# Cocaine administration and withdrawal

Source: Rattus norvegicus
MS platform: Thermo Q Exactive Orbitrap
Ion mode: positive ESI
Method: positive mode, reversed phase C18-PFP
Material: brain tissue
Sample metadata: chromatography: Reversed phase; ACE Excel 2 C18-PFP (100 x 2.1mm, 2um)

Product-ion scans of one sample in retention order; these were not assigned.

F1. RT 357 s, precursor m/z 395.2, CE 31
153.0[1.000] 263.9[0.037] 264.8[0.301]

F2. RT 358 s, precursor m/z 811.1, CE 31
417.3[1.000]

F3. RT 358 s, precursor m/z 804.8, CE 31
328.2[0.387] 432.3[0.534] 474.6[0.583] 478.3[0.375] 495.1[0.349] 507.2[0.658] 537.3[0.402] 596.6[0.376] 607.5[0.500] 641.1[0.628] 643.2[0.521] 647.3[0.752] 648.6[0.546] 651.0[0.466] 655.2[0.429] 663.5[0.339] 743.5[0.580] 744.7[0.557] 757.7[0.832] 759.0[0.691] 761.5[0.350] 767.5[0.606] 772.0[0.746] 772.8[0.554] 785.4[0.925] 786.2[0.826] 796.4[0.499] 803.1[1.000]

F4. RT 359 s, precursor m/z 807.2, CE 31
367.1[0.363] 524.2[0.329] 570.1[0.577] 583.5[0.260] 608.6[1.000] 623.6[0.276] 626.3[0.320] 645.4[0.374] 651.4[0.490] 653.1[0.422] 655.1[0.329] 660.2[0.241] 677.3[0.312] 697.2[0.463] 716.2[0.314] 724.5[0.323] 733.1[0.288] 741.9[0.416] 760.3[0.391] 761.8[0.461] 762.9[0.261] 779.7[0.270] 784.1[0.824] 787.3[0.425] 788.2[0.284] 790.1[0.681] 790.8[0.293] 805.6[0.402]

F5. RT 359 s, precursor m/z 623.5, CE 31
258.0[0.015] 314.1[0.066] 370.2[0.162] 426.3[1.000] 427.5[0.027] 453.1[0.026] 475.1[0.038] 496.8[0.011] 515.0[0.025] 583.2[0.013] 587.1[0.043]

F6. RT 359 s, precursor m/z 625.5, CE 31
314.1[0.023] 315.1[0.045] 316.1[0.040] 370.5[0.088] 371.3[0.151] 372.4[0.086] 425.7[0.011] 426.6[0.523] 427.4[1.000] 428.3[0.468] 429.7[0.013] 430.6[0.013] 455.2[0.018] 475.2[0.012] 476.3[0.012] 477.1[0.020] 479.1[0.013] 516.9[0.013] 587.2[0.012] 588.5[0.019] 589.3[0.020] 590.2[0.016] 591.3[0.028]

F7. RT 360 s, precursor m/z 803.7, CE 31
503.3[0.251] 505.0[0.519] 576.4[0.317] 604.9[0.737] 606.0[1.000] 606.9[0.351] 640.9[0.390] 642.5[0.501] 643.7[0.284] 647.2[0.390] 649.9[0.253] 690.3[0.328] 705.2[0.361] 729.1[0.295] 758.9[0.378] 766.9[0.331] 770.6[0.484] 771.4[0.270] 772.8[0.263] 774.2[0.325] 781.2[0.278] 784.2[0.694] 785.3[0.324] 786.1[0.476] 787.0[0.424] 787.7[0.295] 791.5[0.266] 792.8[0.282]

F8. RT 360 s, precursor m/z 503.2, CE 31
153.0[0.067] 217.0[0.040] 221.1[0.045] 239.0[0.137] 261.0[1.000] 262.1[0.060] 278.1[0.020] 278.9[0.136] 391.0[0.736] 392.1[0.073] 457.3[0.013] 458.5[0.012] 459.2[0.089]

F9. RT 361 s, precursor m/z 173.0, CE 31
140.9[1.000] 158.9[0.014]

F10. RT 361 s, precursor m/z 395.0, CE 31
153.1[1.000] 264.0[0.040] 264.8[0.255] 364.7[0.011]

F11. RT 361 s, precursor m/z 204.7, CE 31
84.2[0.051] 122.2[0.028] 126.1[0.019] 148.2[0.022] 149.2[0.021] 154.2[0.022] 157.2[0.020] 158.1[0.034] 159.0[0.027] 160.1[0.107] 161.0[1.000] 162.0[0.018] 163.0[0.022] 168.3[0.017] 169.1[0.029] 170.1[0.104] 171.4[0.017] 172.1[0.096] 173.1[0.067] 176.1[0.027] 177.1[0.034] 179.0[0.208] 186.0[0.243] 187.1[0.362] 188.1[0.029] 190.0[0.016] 195.0[0.012] 204.9[0.019]

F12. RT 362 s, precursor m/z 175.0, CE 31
143.0[1.000] 160.9[0.010]

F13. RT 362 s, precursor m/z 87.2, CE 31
55.1[1.000] 57.2[0.069] 59.3[0.029] 69.1[0.496]

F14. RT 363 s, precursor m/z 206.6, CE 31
85.1[0.020] 123.1[0.027] 135.1[0.031] 137.2[0.021] 142.5[0.019] 145.1[0.025] 147.1[0.028] 149.3[0.027] 150.3[0.019] 151.2[0.064] 160.3[0.018] 161.0[0.073] 162.1[0.092] 163.1[0.129] 164.4[0.043] 165.2[0.034] 171.1[0.067] 173.9[1.000] 175.1[0.126] 176.9[0.136] 178.0[0.033] 179.1[0.116] 188.1[0.248] 189.1[0.177] 190.2[0.033] 191.1[0.297] 192.0[0.052] 197.6[0.026]

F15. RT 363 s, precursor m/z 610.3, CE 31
267.0[0.011] 311.3[0.051] 339.3[0.053] 355.1[0.050] 356.1[0.014] 559.4[0.016] 560.5[0.058] 574.6[0.046] 575.5[0.032] 577.1[0.030] 591.4[0.428] 592.3[1.000] 593.4[0.124]

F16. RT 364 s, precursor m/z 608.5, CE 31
451.1[0.011] 558.3[0.048] 559.5[0.096] 561.5[0.017] 572.8[0.013] 573.6[0.045] 575.4[0.034] 576.5[0.016] 577.4[0.011] 585.8[0.010] 589.4[0.071] 590.2[0.523] 591.2[1.000] 593.2[0.013]

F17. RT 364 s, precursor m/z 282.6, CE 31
153.1[0.817] 171.2[0.035] 177.2[0.044] 197.0[0.047] 199.2[0.056] 211.1[0.074] 223.2[0.107] 225.2[0.044] 227.2[0.037] 232.7[0.038] 233.3[0.062] 236.1[0.121] 237.1[0.184] 238.1[0.070] 239.1[0.157] 247.2[0.203] 250.1[0.338] 251.1[0.438] 254.0[0.109] 255.0[0.080] 263.5[0.058] 264.3[0.317] 265.1[1.000] 266.1[0.110] 266.9[0.168] 267.9[0.076] 274.2[0.039] 282.5[0.056]

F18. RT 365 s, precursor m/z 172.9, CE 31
141.0[1.000] 158.9[0.013]

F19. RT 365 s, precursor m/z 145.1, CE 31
85.1[1.000] 86.1[0.068] 99.1[0.018] 101.0[0.088] 103.1[0.049] 127.0[0.449]

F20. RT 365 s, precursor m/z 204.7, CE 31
60.2[0.040] 84.2[0.044] 122.2[0.022] 126.2[0.044] 129.2[0.033] 144.2[0.020] 145.2[0.020] 149.1[0.029] 154.2[0.030] 158.0[0.063] 159.1[0.046] 160.1[0.096] 161.0[1.000] 163.1[0.029] 169.0[0.172] 170.0[0.213] 171.1[0.014] 172.0[0.180] 173.1[0.095] 174.1[0.021] 175.1[0.020] 176.1[0.046] 177.1[0.070] 179.0[0.218] 186.1[0.859] 187.1[0.978] 188.0[0.067] 195.8[0.018]

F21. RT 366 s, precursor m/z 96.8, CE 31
55.2[1.000] 57.2[0.736] 69.0[0.130] 79.2[0.914]

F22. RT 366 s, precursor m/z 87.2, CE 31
55.1[1.000] 57.1[0.079] 59.1[0.011] 69.1[0.501]

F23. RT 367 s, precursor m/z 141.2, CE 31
58.1[0.046] 82.2[0.020] 84.1[0.740] 85.2[0.208] 95.2[0.014] 97.0[0.311] 98.1[0.014] 109.0[1.000] 122.1[0.014] 123.1[0.040] 124.2[0.016] 127.0[0.212] 141.1[0.067]

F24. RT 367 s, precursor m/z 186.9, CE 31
88.2[0.043] 95.2[0.041] 99.1[0.029] 110.2[0.053] 111.2[0.176] 114.2[0.033] 123.1[0.138] 124.1[0.029] 126.1[0.094] 127.2[0.157] 129.1[0.402] 133.1[0.029] 137.2[0.038] 140.1[0.075] 141.0[0.137] 142.1[0.061] 143.0[0.095] 144.1[0.057] 145.2[0.065] 151.1[0.084] 154.0[0.313] 155.0[1.000] 157.1[0.047] 158.1[0.059] 159.1[0.126] 168.1[0.438] 169.0[0.959] 170.1[0.184]

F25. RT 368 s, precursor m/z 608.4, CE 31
311.2[0.018] 323.3[0.657] 324.3[0.098] 337.4[0.023] 339.8[0.025] 340.7[0.048] 355.4[0.019] 437.7[0.012] 523.7[0.011] 541.6[0.014] 548.8[0.014] 556.9[0.015] 558.7[0.039] 559.5[0.095] 561.3[0.012] 572.8[0.017] 573.7[0.062] 575.0[0.051] 575.8[0.029] 577.4[0.017] 586.5[0.014] 589.6[0.249] 590.5[0.679] 591.4[1.000]

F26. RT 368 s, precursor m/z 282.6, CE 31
153.2[0.317] 181.3[0.069] 207.2[0.079] 210.0[0.070] 211.1[0.100] 219.1[0.066] 221.1[0.064] 222.1[0.134] 223.2[0.207] 227.2[0.066] 233.3[0.073] 236.2[0.102] 237.1[0.138] 238.0[0.094] 239.1[0.240] 240.1[0.086] 245.4[0.076] 247.3[0.241] 250.1[0.282] 251.1[0.587] 252.0[0.079] 253.0[0.088] 255.0[0.103] 264.3[0.491] 265.2[1.000] 266.1[0.149] 266.9[0.072] 268.0[0.063]

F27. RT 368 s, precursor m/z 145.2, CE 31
85.1[1.000] 86.1[0.061] 99.1[0.023] 101.0[0.065] 103.1[0.053] 113.1[0.011] 126.2[0.014] 127.1[0.459]

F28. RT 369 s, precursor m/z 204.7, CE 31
60.2[0.021] 84.1[0.035] 121.1[0.014] 129.2[0.024] 135.2[0.016] 144.2[0.018] 149.2[0.019] 154.2[0.030] 155.5[0.017] 158.1[0.035] 159.1[0.033] 160.2[0.059] 161.0[0.658] 162.2[0.021] 163.1[0.021] 168.2[0.029] 169.1[0.129] 170.1[0.168] 172.0[0.126] 173.0[0.088] 174.1[0.013] 176.2[0.031] 177.0[0.035] 179.0[0.195] 186.1[0.656] 187.1[1.000] 188.1[0.040] 205.0[0.015]

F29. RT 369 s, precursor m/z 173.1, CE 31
141.1[1.000] 158.9[0.014]

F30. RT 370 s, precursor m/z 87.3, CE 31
55.1[1.000] 57.1[0.092] 69.1[0.550] 87.2[0.018]
